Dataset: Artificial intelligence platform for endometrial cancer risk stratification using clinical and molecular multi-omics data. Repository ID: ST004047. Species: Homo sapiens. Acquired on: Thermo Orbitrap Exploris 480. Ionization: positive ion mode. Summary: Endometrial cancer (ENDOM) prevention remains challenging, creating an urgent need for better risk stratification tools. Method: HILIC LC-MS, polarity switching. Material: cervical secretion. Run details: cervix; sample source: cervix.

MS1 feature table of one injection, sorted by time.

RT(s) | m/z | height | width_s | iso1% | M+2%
24 | 275.258 | 7.7e5 | 3 | - | -
24 | 405.228 | 7.6e5 | 3 | - | -
24 | 107.070 | 6.2e5 | 3 | - | -
24 | 513.252 | 5.8e5 | 3 | - | -
24 | 320.315 | 5.5e5 | 3 | - | -
24 | 422.254 | 3.0e5 | 4 | - | -
24 | 433.122 | 2.9e5 | 3 | - | -
24 | 494.311 | 2.8e5 | 4 | - | -
24 | 383.246 | 2.5e5 | 3 | - | -
25 | 415.152 | 2.5e6 | 4 | 18 | 10
25 | 385.271 | 2.3e6 | 3 | 22 | -
25 | 399.178 | 2.2e6 | 4 | 17 | -
25 | 151.096 | 2.0e6 | 3 | - | -
25 | 459.178 | 2.0e6 | 3 | 27 | -
25 | 416.267 | 1.8e6 | 3 | - | -
25 | 443.205 | 1.5e6 | 3 | 21 | -
25 | 471.235 | 1.2e6 | 3 | 26 | -
25 | 528.323 | 9.7e5 | 3 | 39 | -
25 | 437.196 | 9.1e5 | 3 | - | -
25 | 83.060 | 6.5e5 | 10 | - | -
25 | 465.228 | 5.7e5 | 3 | - | -
25 | 472.260 | 5.6e5 | 3 | - | -
25 | 133.086 | 5.3e5 | 4 | - | -
25 | 255.232 | 4.2e5 | 3 | - | -
25 | 227.201 | 4.1e5 | 3 | - | -
25 | 464.431 | 3.8e5 | 3 | - | -
25 | 503.183 | 3.6e5 | 3 | - | -
25 | 517.388 | 2.7e5 | 3 | - | -
25 | 466.280 | 2.6e5 | 4 | - | -
25 | 401.266 | 2.6e6 | 3 | 28 | -
25 | 509.279 | 2.4e6 | 3 | 34 | 10
25 | 525.252 | 2.1e6 | 3 | 29 | -
25 | 465.249 | 1.9e6 | 3 | 27 | -
25 | 464.370 | 1.9e6 | 3 | 29 | -
25 | 429.297 | 1.9e6 | 3 | 33 | -
25 | 373.121 | 1.3e6 | 3 | - | -
25 | 387.136 | 1.2e6 | 3 | - | -
25 | 140.986 | 1.1e6 | 3 | - | -
25 | 481.223 | 9.2e5 | 3 | - | -
25 | 509.254 | 8.9e5 | 3 | 33 | -
25 | 416.198 | 8.5e5 | 3 | - | -
25 | 401.152 | 8.5e5 | 4 | - | -
25 | 503.204 | 7.7e5 | 3 | - | -
25 | 165.070 | 7.5e5 | 3 | - | -
25 | 516.356 | 6.8e5 | 3 | - | -
25 | 389.095 | 5.0e5 | 4 | - | -
25 | 482.381 | 4.9e5 | 2 | - | -
25 | 545.350 | 4.8e5 | 3 | - | -
25 | 459.265 | 4.8e5 | 3 | - | -
25 | 403.110 | 4.7e5 | 3 | - | -
25 | 494.283 | 4.3e5 | 3 | - | -
25 | 515.262 | 3.5e5 | 3 | - | -
25 | 417.126 | 3.5e5 | 3 | - | -
26 | 371.162 | 9.9e5 | 3 | 24 | -
26 | 110.060 | 2.5e5 | 4 | - | -
27 | 445.292 | 2.5e6 | 4 | - | -
27 | 184.002 | 2.1e6 | 3 | - | -
27 | 357.147 | 9.5e5 | 5 | - | -
27 | 759.564 | 6.8e5 | 3 | - | -
27 | 517.350 | 2.8e6 | 3 | - | -
27 | 165.991 | 2.3e6 | 4 | - | -
27 | 974.792 | 1.3e6 | 3 | - | -
27 | 1002.814 | 9.1e5 | 3 | - | -
27 | 490.323 | 7.5e5 | 3 | - | -
28 | 81.839 | 1.3e6 | 3 | - | -
29 | 647.458 | 3.0e6 | 3 | 47 | -
29 | 698.499 | 3.0e6 | 4 | - | -
29 | 251.047 | 2.4e6 | 4 | - | -
29 | 78.835 | 2.0e6 | 3 | - | -
29 | 470.436 | 1.8e6 | 3 | - | -
29 | 946.768 | 6.3e5 | 3 | - | -
29 | 513.348 | 3.1e6 | 3 | - | -
29 | 371.101 | 3.0e6 | 3 | - | -
29 | 391.284 | 2.8e6 | 4 | - | -
29 | 603.535 | 2.7e6 | 3 | 29 | -
29 | 491.443 | 2.3e6 | 3 | - | -
29 | 477.463 | 2.3e6 | 3 | - | -
29 | 421.401 | 2.2e6 | 3 | - | -
29 | 617.513 | 2.2e6 | 3 | - | -
29 | 670.467 | 2.1e6 | 3 | - | -
29 | 369.351 | 2.1e6 | 7 | - | -
29 | 259.169 | 2.0e6 | 4 | - | -
29 | 429.088 | 1.8e6 | 3 | - | -
29 | 427.377 | 1.8e6 | 3 | - | -
29 | 172.115 | 1.8e6 | 3 | - | -
29 | 299.062 | 1.6e6 | 3 | - | -
29 | 615.498 | 1.6e6 | 3 | - | -
29 | 520.433 | 1.5e6 | 3 | - | -
29 | 443.270 | 1.4e6 | 3 | - | -
29 | 479.444 | 1.4e6 | 3 | - | -
29 | 341.305 | 1.4e6 | 7 | - | -
29 | 601.518 | 1.3e6 | 4 | - | -
29 | 475.317 | 1.1e6 | 4 | - | -
29 | 219.174 | 9.0e5 | 5 | - | -
30 | 383.331 | 3.1e6 | 5 | - | -
30 | 547.269 | 2.8e6 | 3 | - | -
30 | 374.341 | 2.7e6 | 3 | - | -
30 | 661.227 | 2.7e6 | 3 | - | -
30 | 116.053 | 2.2e6 | 5 | - | -
30 | 263.128 | 1.7e6 | 6 | - | -
30 | 589.483 | 1.2e6 | 3 | - | -
31 | 461.435 | 3.0e6 | 3 | - | -
31 | 446.399 | 3.0e6 | 3 | - | -
31 | 146.980 | 2.8e6 | 3 | - | -
31 | 413.196 | 2.6e6 | 3 | - | -
31 | 387.208 | 2.5e6 | 3 | - | -
31 | 324.326 | 2.4e6 | 4 | - | -
31 | 286.253 | 2.1e6 | 3 | - | -
31 | 403.377 | 2.0e6 | 3 | - | -
31 | 416.389 | 1.4e6 | 3 | - | -
31 | 425.305 | 8.2e5 | 4 | - | -
31 | 386.362 | 3.1e6 | 3 | - | -
31 | 173.133 | 2.8e6 | 5 | - | -
31 | 450.334 | 2.3e6 | 3 | - | -
31 | 242.248 | 2.3e6 | 3 | - | -
31 | 392.254 | 2.1e6 | 3 | - | -
31 | 620.267 | 1.9e6 | 5 | - | -
31 | 502.316 | 1.7e6 | 3 | - | -
31 | 262.253 | 1.6e6 | 5 | - | -
31 | 165.070 | 1.2e6 | 3 | - | -
32 | 391.342 | 3.1e6 | 4 | - | -
32 | 264.268 | 3.0e6 | 2 | - | -
32 | 344.316 | 3.0e6 | 4 | - | -
32 | 133.101 | 2.8e6 | 9 | - | -
32 | 212.201 | 2.7e6 | 4 | - | -
32 | 560.502 | 2.6e6 | 3 | - | -
32 | 814.453 | 2.6e6 | 3 | - | -
32 | 209.154 | 2.4e6 | 4 | - | -
32 | 213.102 | 2.3e6 | 3 | - | -
32 | 447.403 | 2.3e6 | 4 | - | -
32 | 268.264 | 2.1e6 | 5 | - | -
32 | 321.326 | 2.1e6 | 3 | - | -
32 | 319.299 | 1.8e6 | 4 | - | -
32 | 240.232 | 1.8e6 | 5 | - | -
32 | 406.368 | 1.8e6 | 4 | - | -
32 | 293.186 | 1.7e6 | 3 | - | -
32 | 576.498 | 1.7e6 | 6 | - | -
32 | 191.143 | 1.7e6 | 5 | - | -
32 | 372.347 | 1.2e6 | 7 | - | -
32 | 544.213 | 1.1e6 | 4 | - | -
33 | 414.321 | 2.8e6 | 3 | - | -
33 | 163.148 | 2.7e6 | 5 | - | -
33 | 297.290 | 2.6e6 | 4 | - | -
33 | 89.060 | 2.4e6 | 5 | - | -
33 | 480.426 | 2.3e6 | 3 | - | -
33 | 366.322 | 2.2e6 | 7 | - | -
33 | 248.128 | 2.0e6 | 3 | - | -
33 | 181.159 | 1.8e6 | 4 | - | -
33 | 308.295 | 1.8e6 | 6 | - | -
33 | 177.164 | 1.4e6 | 5 | - | -
33 | 131.085 | 1.1e6 | 6 | - | -
33 | 314.306 | 9.2e5 | 3 | - | -
33 | 328.321 | 3.0e6 | 3 | - | -
33 | 170.154 | 2.7e6 | 5 | - | -
33 | 151.096 | 2.7e6 | 5 | - | -
33 | 336.230 | 2.2e6 | 3 | - | -
33 | 79.054 | 2.2e6 | 8 | - | -
33 | 196.170 | 2.0e6 | 4 | - | -
33 | 227.201 | 1.8e6 | 5 | - | -
33 | 284.259 | 1.8e6 | 3 | - | -
33 | 286.274 | 1.8e6 | 3 | - | -
33 | 147.117 | 1.8e6 | 5 | - | -
33 | 874.508 | 1.8e6 | 4 | - | -
33 | 139.112 | 1.7e6 | 7 | - | -
33 | 163.112 | 1.7e6 | 11 | - | -
33 | 127.112 | 1.6e6 | 6 | - | -
33 | 151.112 | 1.5e6 | 4 | - | -
33 | 372.194 | 1.5e6 | 3 | - | -
33 | 153.091 | 1.5e6 | 5 | - | -
33 | 357.311 | 1.4e6 | 7 | - | -
33 | 187.148 | 1.3e6 | 4 | - | -
33 | 189.164 | 1.2e6 | 7 | - | -
33 | 167.143 | 1.2e6 | 4 | - | -
33 | 83.049 | 1.2e6 | 3 | - | -
33 | 451.390 | 1.2e6 | 5 | - | -
33 | 159.117 | 1.1e6 | 13 | - | -
33 | 83.086 | 1.1e6 | 9 | - | -
33 | 145.101 | 9.9e5 | 4 | - | -
33 | 470.167 | 8.4e5 | 3 | - | -
34 | 161.132 | 3.1e6 | 6 | - | -
34 | 530.405 | 3.1e6 | 3 | - | -
34 | 816.467 | 3.0e6 | 5 | - | -
34 | 149.132 | 2.8e6 | 5 | - | -
34 | 259.206 | 2.8e6 | 8 | - | -
34 | 93.070 | 2.8e6 | 6 | - | -
34 | 316.225 | 2.6e6 | 3 | - | -
34 | 249.222 | 2.4e6 | 4 | - | -
34 | 125.096 | 2.2e6 | 10 | - | -
34 | 286.134 | 2.1e6 | 4 | - | -
34 | 228.232 | 2.1e6 | 4 | - | -
34 | 355.332 | 2.0e6 | 3 | - | -
34 | 210.185 | 1.9e6 | 6 | - | -
34 | 111.081 | 1.5e6 | 5 | - | -
34 | 165.127 | 1.4e6 | 9 | - | -
34 | 151.148 | 1.4e6 | 3 | - | -
34 | 117.070 | 1.3e6 | 3 | - | -
34 | 181.122 | 1.2e6 | 4 | - | -
34 | 137.132 | 1.1e6 | 3 | - | -
34 | 177.127 | 9.8e5 | 11 | - | -
35 | 524.452 | 3.2e6 | 3 | - | -
